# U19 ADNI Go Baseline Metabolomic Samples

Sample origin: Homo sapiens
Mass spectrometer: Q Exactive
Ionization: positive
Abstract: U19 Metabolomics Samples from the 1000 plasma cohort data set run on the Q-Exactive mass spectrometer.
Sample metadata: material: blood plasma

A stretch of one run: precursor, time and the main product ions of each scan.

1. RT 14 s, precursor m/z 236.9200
199.9901 Th, 18 | 181.0082 Th, 5 | 178.0638 Th, 9 | 178.0275 Th, 4 | 178.0083 Th, 5 | 177.0605 Th, 55 | 177.0241 Th, 48 | 169.9853 Th, 100 | 159.9976 Th, 5 | 120.0030 Th, 98
90.9768 Th, 7 | 82.9452 Th, 26 | 80.9482 Th, 66 | 62.9823 Th, 11

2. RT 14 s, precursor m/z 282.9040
216.9221 Th, 12 | 191.0761 Th, 5 | 164.0289 Th, 18 | 163.9746 Th, 5 | 162.9504 Th, 6 | 158.9960 Th, 7 | 148.9640 Th, 4 | 144.9802 Th, 5 | 120.0030 Th, 7 | 104.9924 Th, 17
98.9190 Th, 16 | 96.9220 Th, 22 | 90.9769 Th, 24 | 82.9452 Th, 10 | 80.9482 Th, 100

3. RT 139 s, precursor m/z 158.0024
153.9554 Th, 8 | 146.9609 Th, 17 | 141.9581 Th, 4 | 135.9450 Th, 25 | 131.9739 Th, 18 | 128.9505 Th, 51 | 125.9608 Th, 7 | 125.0023 Th, 100 | 113.9636 Th, 54 | 111.9682 Th, 4
107.9504 Th, 11 | 106.9920 Th, 98 | 98.0965 Th, 4 | 97.0078 Th, 49 | 90.9769 Th, 16 | 90.9479 Th, 15 | 88.9686 Th, 10 | 78.9974 Th, 21 | 72.9376 Th, 12 | 72.0812 Th, 7
70.9584 Th, 5 | 55.9350 Th, 37

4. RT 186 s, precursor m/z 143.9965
122.0192 Th, 7 | 121.9660 Th, 54 | 120.9807 Th, 5 | 120.0234 Th, 14 | 114.1151 Th, 35 | 103.9557 Th, 14 | 102.9703 Th, 14 | 100.1122 Th, 100 | 97.0078 Th, 5 | 88.0234 Th, 12
84.9600 Th, 77 | 79.0182 Th, 19 | 72.0812 Th, 17 | 70.0131 Th, 5 | 62.9296 Th, 7 | 56.9654 Th, 5

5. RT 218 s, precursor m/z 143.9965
122.0191 Th, 4 | 121.9660 Th, 81 | 120.0235 Th, 12 | 114.1151 Th, 26 | 103.9557 Th, 22 | 102.9704 Th, 9 | 100.1122 Th, 100 | 84.9600 Th, 51 | 72.0812 Th, 18 | 62.9296 Th, 11

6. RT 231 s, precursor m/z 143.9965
122.0191 Th, 4 | 121.9660 Th, 87 | 120.0235 Th, 9 | 114.1151 Th, 25 | 103.9557 Th, 25 | 102.9703 Th, 9 | 100.1122 Th, 100 | 84.9600 Th, 37 | 72.0812 Th, 15 | 62.9296 Th, 13

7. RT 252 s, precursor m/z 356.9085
288.9211 Th, 24 | 283.2046 Th, 6 | 220.9339 Th, 58 | 168.0806 Th, 4 | 131.1650 Th, 5 | 96.9222 Th, 5 | 90.9769 Th, 100 | 82.9453 Th, 7 | 80.9483 Th, 7

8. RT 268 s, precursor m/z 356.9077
288.9204 Th, 21 | 220.9338 Th, 52 | 204.2561 Th, 5 | 166.8871 Th, 4 | 159.0353 Th, 5 | 96.9219 Th, 7 | 90.9769 Th, 100 | 82.9456 Th, 4 | 80.9482 Th, 12

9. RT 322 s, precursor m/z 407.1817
407.1816 Th, 100 | 397.2805 Th, 2 | 316.1605 Th, 2 | 297.0623 Th, 2 | 272.9435 Th, 2 | 234.8097 Th, 2 | 220.9341 Th, 3 | 177.9633 Th, 2 | 156.0408 Th, 1 | 155.9051 Th, 2
146.9685 Th, 2 | 106.9835 Th, 2 | 106.0859 Th, 1 | 90.9769 Th, 20 | 90.0232 Th, 2 | 83.0458 Th, 1 | 80.9482 Th, 4

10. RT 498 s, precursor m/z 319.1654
319.1655 Th, 100 | 252.8756 Th, 13 | 184.8884 Th, 89 | 182.8938 Th, 4 | 90.9769 Th, 7

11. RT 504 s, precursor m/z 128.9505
113.9636 Th, 76 | 112.9667 Th, 5 | 111.9683 Th, 5 | 96.0095 Th, 11 | 87.0043 Th, 100 | 86.0067 Th, 7 | 77.9991 Th, 10

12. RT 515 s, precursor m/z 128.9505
113.9636 Th, 75 | 111.9683 Th, 5 | 96.0095 Th, 10 | 87.0043 Th, 100 | 86.0066 Th, 6 | 77.9991 Th, 9

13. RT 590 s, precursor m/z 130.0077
130.0078 Th, 5 | 125.9607 Th, 29 | 120.0235 Th, 27 | 113.9636 Th, 48 | 107.9505 Th, 51 | 107.0010 Th, 6 | 102.0219 Th, 9 | 102.0132 Th, 4 | 97.0077 Th, 100 | 90.9479 Th, 15
89.9401 Th, 24 | 88.9530 Th, 13 | 88.0759 Th, 6 | 87.0043 Th, 12 | 84.0812 Th, 23 | 84.0448 Th, 20 | 78.9974 Th, 26 | 74.0241 Th, 5 | 72.9376 Th, 41 | 71.9297 Th, 24
70.9422 Th, 5
